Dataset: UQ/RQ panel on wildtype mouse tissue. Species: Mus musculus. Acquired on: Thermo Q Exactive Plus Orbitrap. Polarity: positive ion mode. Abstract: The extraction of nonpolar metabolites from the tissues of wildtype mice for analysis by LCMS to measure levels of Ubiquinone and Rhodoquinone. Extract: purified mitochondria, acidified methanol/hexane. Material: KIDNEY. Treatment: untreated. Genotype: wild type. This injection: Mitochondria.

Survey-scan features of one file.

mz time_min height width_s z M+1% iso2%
836.603 0.01 3.9e5 1 - - -
764.615 0.05 1.8e5 1 - - -
838.515 0.11 1.6e5 1 - - -
788.652 0.12 2.2e5 1 - - -
788.630 0.21 2.1e5 1 - - -
812.546 0.28 9.6e5 1 - - -
788.651 0.30 2.2e5 1 - - -
838.518 0.30 1.7e5 2 - - -
812.523 0.35 1.1e6 13 - - -
838.545 0.38 1.7e5 6 - - -
837.613 0.46 3.3e5 2 - - -
874.725 0.47 2.7e5 3 1 51 15
924.738 0.47 1.9e5 3 - - -
731.609 0.47 1.8e5 5 - - -
834.600 0.48 2.0e6 4 1 53 -
830.568 0.48 1.5e6 4 1 55 -
926.755 0.48 3.9e5 4 1 55 19
898.725 0.48 3.8e5 4 1 52 -
748.606 0.48 2.0e5 3 - - -
797.597 0.48 1.6e5 4 - - -
776.558 0.48 5.0e6 19 1 52 -
787.593 0.48 3.2e6 4 1 27 -
818.603 0.48 2.6e6 4 1 55 -
820.617 0.48 2.1e6 4 1 50 16
900.739 0.48 1.1e6 3 1 58 18
864.591 0.48 4.8e5 4 1 56 17
744.561 0.48 1.2e6 9 1 47 -
836.625 0.48 1.2e6 2 1 43 21
812.618 0.48 1.0e6 2 - - -
764.629 0.48 5.5e5 4 1 49 -
872.709 0.48 2.3e5 3 1 56 -
833.578 0.48 1.9e5 4 - - -
789.616 0.48 1.8e5 2 - - -
989.659 0.49 2.1e5 1 1 54 27
972.667 0.51 3.2e5 2 1 55 21
996.666 0.51 2.4e5 2 1 45 -
998.681 0.51 2.3e5 2 1 35 -
956.636 0.51 2.0e5 2 - - -
715.303 0.52 9.2e6 1 1 32 20
737.285 0.52 5.0e6 1 1 31 23
